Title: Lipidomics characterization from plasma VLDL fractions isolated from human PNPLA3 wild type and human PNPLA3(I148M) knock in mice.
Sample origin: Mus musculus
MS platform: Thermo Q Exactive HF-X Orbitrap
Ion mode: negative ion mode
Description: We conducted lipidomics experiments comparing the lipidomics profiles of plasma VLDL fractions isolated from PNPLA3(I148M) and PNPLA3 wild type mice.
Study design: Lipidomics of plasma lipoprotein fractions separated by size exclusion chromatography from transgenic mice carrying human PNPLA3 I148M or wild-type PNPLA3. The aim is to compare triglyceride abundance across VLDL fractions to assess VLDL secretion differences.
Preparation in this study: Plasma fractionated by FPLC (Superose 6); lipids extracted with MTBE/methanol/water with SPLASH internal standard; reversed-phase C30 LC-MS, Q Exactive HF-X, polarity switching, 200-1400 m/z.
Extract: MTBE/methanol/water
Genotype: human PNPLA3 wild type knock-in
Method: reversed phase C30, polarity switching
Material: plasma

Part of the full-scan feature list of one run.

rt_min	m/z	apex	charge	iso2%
19.64	457.1671	8.0e4	-	-
19.64	743.5955	7.7e4	-	-
19.64	286.1159	7.6e4	-	-
19.64	421.9428	6.2e4	-	-
19.66	249.0098	1.0e5	-	-
19.66	264.9343	9.5e4	-	-
19.66	511.4739	8.8e4	-	-
19.67	346.9976	8.7e4	-	-
19.67	399.9602	7.4e4	-	-
19.67	550.9448	7.1e4	-	-
19.69	247.0940	6.6e4	-	-
19.70	224.9457	1.6e5	-	-
19.70	249.2144	8.4e4	-	-
19.70	247.7941	7.8e4	-	-
19.70	208.0493	6.1e4	-	-
19.72	640.8095	6.5e4	-	-
19.73	455.4114	6.7e4	-	-
19.75	317.9656	1.0e5	-	-
19.75	250.9644	9.2e4	-	-
19.75	428.9635	9.0e4	-	-
19.75	231.0484	8.5e4	-	-
19.75	315.1427	6.0e4	-	-
19.76	793.6297	9.4e4	-	-
19.76	731.6226	8.6e4	-	-
19.76	355.1244	6.9e4	-	-
19.76	510.8828	5.9e4	-	-
19.78	524.5139	1.1e5	-	-
19.78	365.1353	8.6e4	-	-
19.78	624.8610	7.3e4	-	-
19.78	361.1485	5.9e4	-	-
19.79	224.9428	1.2e5	-	-
19.79	536.9292	1.1e5	-	-
19.79	207.9310	7.9e4	-	-
19.79	456.8979	7.3e4	-	-
19.79	457.3890	5.8e4	-	-
19.79	213.0990	5.6e4	-	-
19.81	411.3847	7.0e4	-	-
19.82	384.0836	7.8e4	-	-
19.83	294.1793	9.2e4	-	-
19.83	553.5223	5.5e4	-	-
19.85	249.0096	1.6e5	-	-
19.85	622.8617	1.3e5	-	-
19.85	367.9071	9.0e4	-	-
19.85	654.8257	8.9e4	-	-
19.85	247.7940	7.6e4	-	-
19.86	230.0414	9.3e4	-	-
19.86	427.1561	6.2e4	-	-
19.88	552.5448	9.1e4	-	-
19.88	538.9267	8.6e4	-	-
19.88	386.1300	8.2e4	-	-
19.88	245.9889	7.8e4	-	-
19.89	224.9479	1.3e5	-	-
19.89	300.0816	1.0e5	-	-
19.89	385.1346	6.7e4	-	-
19.89	397.3690	5.9e4	-	-
19.91	608.8463	1.0e5	-	-
19.91	301.5257	6.5e4	-	-
19.91	651.6310	6.1e4	-	-
19.92	212.9106	1.8e5	-	-
19.92	756.9453	1.1e5	-	-
19.92	225.8970	1.1e5	-	-
19.92	203.0205	8.7e4	-	-
19.92	597.5463	7.3e4	-	-
19.92	568.5405	7.1e4	-	-
19.94	248.7296	1.2e5	-	-
19.94	852.9658	8.7e4	-	-
19.94	314.1092	6.7e4	-	-
19.95	428.1019	7.9e4	-	-
20.00	249.2138	8.7e4	-	-
20.00	204.9700	7.9e4	-	-
20.00	490.8588	5.4e4	-	-
20.01	798.6075	9.3e4	-	-
20.01	244.1065	7.9e4	-	-
20.01	397.3689	7.7e4	-	-
20.02	427.1564	8.5e4	-	-
20.02	455.4110	8.5e4	-	-
20.02	266.9102	8.4e4	-	-
20.02	439.8891	7.8e4	-	-
20.02	371.1690	7.6e4	-	-
20.02	695.6562	6.9e4	-	-
20.04	248.9493	2.2e5	-	-
20.04	372.1271	1.0e5	-	-
20.04	375.1639	7.3e4	-	-
20.04	235.9192	6.4e4	-	-
20.05	421.9426	5.7e4	-	-
20.05	286.1163	5.6e4	-	-
20.07	411.3851	1.0e5	-	-
20.07	793.6297	7.6e4	-	-
20.07	219.0984	6.9e4	-	-
20.07	679.6622	5.9e4	-	-
20.07	239.1294	5.6e4	-	-
20.08	285.9092	7.4e4	-	-
20.08	852.9636	5.5e4	-	-
20.10	249.0400	1.7e5	-	-
20.10	249.1186	8.9e4	-	-
20.11	719.5866	9.7e4	-	-
20.11	568.8921	7.9e4	-	-
20.11	624.8595	7.6e4	-	-
20.13	273.1205	1.2e5	-	-
20.13	536.9291	1.0e5	-	-
20.13	264.9344	9.0e4	-	-
20.13	467.9483	8.5e4	-	-
20.13	244.1067	8.3e4	-	-
20.14	551.5416	1.8e5	-	-
20.14	224.9434	1.5e5	-	-
20.14	248.8284	1.1e5	-	-
20.14	341.1084	6.4e4	-	-
20.16	255.1098	9.6e4	-	-
20.16	596.5711	7.6e4	-	-
20.16	597.5459	7.0e4	-	-
20.19	538.9263	8.1e4	-	-
20.19	294.1795	7.5e4	-	-
20.19	758.9429	6.5e4	-	-
20.20	229.1083	8.9e4	-	-
20.20	253.0890	8.5e4	-	-
20.21	209.9264	5.7e4	-	-
20.23	250.1606	8.8e4	-	-
20.23	247.7946	8.2e4	-	-
20.24	425.4005	9.2e4	-	-
20.24	457.3890	6.8e4	-	-
20.24	743.5957	6.6e4	-	-
20.24	578.8693	5.0e4	-	-
20.27	595.5681	1.4e5	-	-
20.27	482.4666	6.0e4	-	-
20.29	236.1056	6.2e4	-	-
20.30	719.5873	8.3e4	-	-
20.30	426.9512	6.8e4	-	-
20.32	467.9478	8.1e4	-	-
20.33	361.1481	7.7e4	-	-
20.33	492.8562	7.6e4	-	-
20.33	621.6184	7.3e4	-	-
20.35	556.8723	9.7e4	-	-
20.35	538.9265	9.0e4	-	-
20.35	331.1129	8.6e4	-	-
20.36	262.9896	1.1e5	-	-
20.36	586.8381	9.5e4	-	-
20.36	439.8891	9.1e4	-	-
20.36	522.9109	7.6e4	-	-
20.36	385.1348	7.0e4	-	-
20.36	371.1688	6.1e4	-	-
20.37	374.9071	1.0e5	-	-
20.37	798.6065	8.7e4	-	-
20.37	301.5246	6.3e4	-	-
20.39	510.8829	6.7e4	-	-
20.40	224.9462	1.6e5	-	-
20.40	525.4714	7.1e4	-	-
20.42	550.9446	7.3e4	-	-
20.43	238.9318	1.1e5	-	-
20.43	346.9976	9.3e4	-	-
20.43	285.9094	7.3e4	-	-
20.45	362.9413	1.1e5	-	-
20.45	315.1425	7.2e4	-	-
20.45	247.9832	7.0e4	-	-
20.46	249.0091	1.9e5	-	-
20.46	396.8916	1.2e5	-	-
20.46	411.3852	1.0e5	-	-
20.46	490.8589	9.7e4	-	-
20.46	344.0910	7.6e4	-	-
20.46	208.0725	7.6e4	-	-
20.46	276.1036	6.6e4	-	-
20.46	239.1293	5.7e4	-	-
20.46	237.0875	5.3e4	-	-
20.48	656.8862	1.2e5	-	-
20.48	995.8794	1.2e5	-	-
20.48	492.8563	1.0e5	-	-
20.48	457.3891	9.7e4	-	-
20.48	511.4738	9.7e4	-	-
20.48	427.1563	9.1e4	-	-
20.48	421.9426	9.0e4	-	-
20.48	249.2136	8.6e4	-	-
20.48	696.6595	8.3e4	-	-
20.48	649.6515	8.2e4	-	-
20.48	460.8921	7.8e4	-	-
20.48	534.9301	7.3e4	-	-
20.48	582.8821	7.2e4	-	-
20.49	250.1603	1.2e5	-	-
20.49	315.0819	1.0e5	-	-
20.49	731.6230	9.3e4	-	-
20.49	442.8951	9.2e4	-	-
20.49	542.8556	8.9e4	-	-
20.49	247.7942	8.2e4	-	-
20.49	286.0270	8.1e4	-	-
20.49	315.1035	7.7e4	-	-
20.49	557.5035	6.7e4	-	-
20.49	506.8727	5.4e4	-	-
20.51	554.8743	2.0e5	-	-
20.51	285.9674	8.8e4	-	-
20.51	743.5949	8.7e4	-	-
20.51	212.9878	7.9e4	-	-
20.51	471.4043	7.5e4	-	-
20.51	724.6896	7.3e4	-	-
20.51	227.1151	7.2e4	-	-
20.51	267.0106	6.8e4	-	-
20.51	510.4975	6.6e4	-	-
20.52	342.0534	9.5e4	-	-
20.52	552.5451	9.4e4	-	-
20.52	508.8939	8.0e4	-	-
20.52	429.1356	5.2e4	-	-
20.54	232.9318	1.4e5	-	-
20.54	367.9072	9.4e4	-	-
20.54	538.5291	7.2e4	-	-
20.54	656.8230	7.0e4	-	-
20.55	248.9371	1.7e5	-	-
20.55	618.8676	8.3e4	-	-
20.55	257.1258	7.1e4	-	-
20.55	301.5252	6.9e4	-	-
20.55	247.0941	6.5e4	-	-
20.56	623.5994	1.4e5	-	-
20.56	235.9192	6.1e4	-	-
20.60	346.8722	2.1e5	-	-
20.60	840.9464	7.5e4	-	-
20.60	596.5712	7.2e4	-	-
20.61	525.4712	7.7e4	-	-
20.61	574.8849	7.4e4	-	-
20.61	203.0206	6.6e4	-	-
20.61	485.1619	6.2e4	-	-
20.63	572.8878	1.4e5	-	-
20.63	212.9107	1.1e5	-	-
20.63	594.9641	7.7e4	-	-
20.63	654.8253	7.2e4	-	-
20.64	371.1688	7.7e4	-	-
20.64	679.6626	5.8e4	-	-
20.64	255.1098	5.5e4	-	-
20.65	539.5053	1.2e5	-	-
20.65	304.1267	6.9e4	-	-
20.65	208.0494	6.8e4	-	-
20.65	227.1151	5.3e4	-	-
20.67	751.7174	5.7e4	-	-
20.68	798.6078	7.1e4	-	-
20.70	743.5955	1.3e5	-	-
20.70	262.1238	7.1e4	-	-
20.70	702.5884	6.1e4	-	-
20.71	358.0859	9.3e4	-	-
20.71	529.4725	7.8e4	-	-
20.71	385.1348	6.4e4	-	-
20.73	719.5875	9.4e4	-	-
20.73	472.9120	7.3e4	-	-
20.73	580.5762	7.0e4	-	-
20.74	565.5571	1.9e5	-	-
20.74	200.9191	1.4e5	-	-
20.74	248.9369	1.3e5	-	-
20.74	542.8555	1.2e5	-	-
20.74	715.6139	1.1e5	-	-
20.74	286.1163	1.0e5	-	-
20.74	426.9511	1.0e5	-	-
20.74	525.4714	8.9e4	-	-
20.76	557.5031	7.2e4	-	-
20.76	663.6674	7.0e4	-	-
20.77	248.8270	1.1e5	-	-
20.77	468.4510	8.6e4	-	-
20.77	301.5259	6.2e4	-	-
20.78	249.2136	1.2e5	-	-
20.78	371.1687	9.2e4	-	-
20.78	439.8890	8.7e4	-	-
20.78	269.1400	8.6e4	-	-
20.78	572.8226	7.9e4	-	-
20.78	276.1039	7.5e4	-	-
20.78	357.0772	7.4e4	-	-
20.80	456.8979	1.2e5	-	-
20.80	225.8970	1.2e5	-	-
20.80	427.1566	1.1e5	-	-
20.80	588.8352	9.9e4	-	-
20.80	556.8714	8.9e4	-	-
20.80	402.9849	8.2e4	-	-
20.80	457.1672	7.8e4	-	-
20.80	246.1212	7.3e4	-	-
20.80	300.1320	5.7e4	-	-
20.81	586.8381	1.3e5	-	-
20.81	262.9896	1.2e5	-	-
20.81	486.4234	8.9e4	-	-
20.81	315.1429	7.8e4	-	-
20.83	248.7296	1.9e5	-	-
20.83	472.9362	1.4e5	-	-
20.83	651.6307	1.1e5	-	-
20.83	514.4545	1.0e5	-	-
20.83	300.9763	9.5e4	-	-
20.83	494.8528	9.3e4	-	-
20.83	426.9852	9.1e4	-	-
20.83	568.8917	8.7e4	-	-
20.83	213.0991	8.4e4	-	-
20.83	460.8918	8.1e4	-	-
20.83	293.1028	6.8e4	-	-
20.83	535.9348	6.8e4	-	-
20.83	332.9230	6.4e4	-	-
20.83	598.5491	6.1e4	-	-
20.84	342.0533	1.3e5	-	-
20.84	490.8589	1.1e5	-	-
20.84	249.1185	9.6e4	-	-
20.84	566.5604	8.9e4	-	-
20.84	257.1255	8.5e4	-	-
20.84	469.9136	7.7e4	-	-
20.84	737.5823	7.4e4	-	-
20.84	578.8697	7.1e4	-	-
20.84	454.4357	6.7e4	-	-
20.86	854.9617	1.2e5	-	-
20.86	204.9700	1.1e5	-	-
20.86	570.5172	1.1e5	-	-
20.86	375.1642	9.3e4	-	-
20.86	249.1496	9.2e4	-	-
20.86	480.9599	7.3e4	-	-
20.86	237.0879	6.9e4	-	-
20.87	724.6906	8.7e4	-	-
20.87	470.9131	7.2e4	-	-
20.87	548.8831	6.6e4	-	-
20.89	212.9789	2.0e5	-	-
20.89	482.9577	2.0e5	-	-
20.89	540.8585	1.7e5	-	-
20.89	466.9448	1.4e5	-	-
20.89	500.9067	1.4e5	-	-
20.89	239.1293	7.5e4	-	-
20.89	566.8933	7.0e4	-	-
20.90	510.8824	9.9e4	-	-
20.90	539.5055	8.2e4	-	-
20.91	543.0273	2.0e5	-	-
20.91	250.1602	8.4e4	-	-
20.91	280.9309	8.2e4	-	-
20.91	532.9320	7.9e4	-	-
20.91	385.1346	7.8e4	-	-
20.91	525.4710	7.7e4	-	-
20.91	255.1099	5.5e4	-	-
20.93	348.8701	1.3e5	-	-
20.93	304.1267	8.5e4	-	-
20.93	361.1485	8.3e4	-	-
20.93	247.7945	7.4e4	-	-
20.93	482.4664	7.2e4	-	-
20.94	580.5764	7.2e4	-	-
20.96	604.8516	6.4e4	-	-
20.97	771.9648	5.2e4	-	-
20.99	814.6019	1.3e5	-	-
20.99	798.6076	7.7e4	-	-
21.00	572.8880	1.2e5	-	-
21.00	384.0837	1.1e5	-	-
21.00	243.0603	9.2e4	-	-
21.00	276.1038	8.6e4	-	-
21.00	538.9265	8.1e4	-	-
21.00	534.9304	7.8e4	-	-
21.00	471.1459	6.7e4	-	-
21.00	608.8467	6.6e4	-	-
21.00	536.9290	5.7e4	-	-
21.02	300.9760	8.5e4	-	-
21.03	393.1305	7.5e4	-	-
21.05	248.8299	1.1e5	-	-
21.05	620.8648	1.1e5	-	-
21.05	606.8489	8.4e4	-	-
21.05	212.9106	7.2e4	-	-
21.05	237.0876	7.2e4	-	-
21.05	357.0774	6.9e4	-	-
21.06	586.9041	1.1e5	-	-
21.08	257.9396	1.1e5	-	-
21.08	249.0229	9.1e4	-	-
21.08	793.6298	9.0e4	-	-
21.08	399.1501	8.9e4	-	-
21.08	622.8617	7.5e4	-	-
21.08	201.1131	5.8e4	-	-
21.08	238.0078	5.2e4	-	-
21.11	594.9637	9.7e4	-	-
21.11	457.1670	6.3e4	-	-
21.12	426.9850	8.8e4	-	-
21.12	315.1421	7.3e4	-	-
21.12	323.0358	6.8e4	-	-
21.13	625.5772	1.2e5	-	-
21.13	427.1564	8.7e4	-	-
21.13	303.1316	7.7e4	-	-
21.13	468.4506	7.1e4	-	-
21.15	329.1584	1.2e5	-	-
21.15	315.1035	9.4e4	-	-
21.15	341.1082	8.9e4	-	-
21.16	269.1401	1.1e5	-	-
21.16	444.8922	8.0e4	-	-
21.16	510.4976	6.1e4	-	-
21.18	367.9072	1.2e5	-	-
21.18	400.1086	1.1e5	-	-
21.18	737.5814	1.1e5	-	-
21.18	414.9848	7.7e4	-	-
21.18	266.0750	7.4e4	-	-
21.18	341.1583	5.1e4	-	-
21.19	278.1109	1.4e5	-	-
21.19	262.1237	1.1e5	-	-
21.19	249.0230	9.7e4	-	-
21.19	402.9851	9.6e4	-	-
21.19	578.8695	9.6e4	-	-
21.19	385.1346	9.4e4	-	-
21.19	480.9597	9.4e4	-	-
21.19	208.0725	9.0e4	-	-
21.19	854.9613	8.8e4	-	-
21.19	689.9613	7.4e4	-	-
21.19	622.6238	6.2e4	-	-
21.21	399.9601	1.9e5	-	-
21.21	514.9214	1.3e5	-	-
21.21	343.9260	1.2e5	-	-
21.21	221.1544	1.2e5	-	-
21.21	489.9303	1.1e5	-	-
21.21	534.8665	8.5e4	-	-
21.21	598.5487	6.5e4	-	-
21.22	442.8946	2.1e5	-	-
21.22	294.9535	1.7e5	-	-
21.22	510.8825	1.6e5	-	-
21.22	314.1088	1.6e5	-	-
21.22	344.0910	1.3e5	-	-
21.22	331.1127	1.2e5	-	-
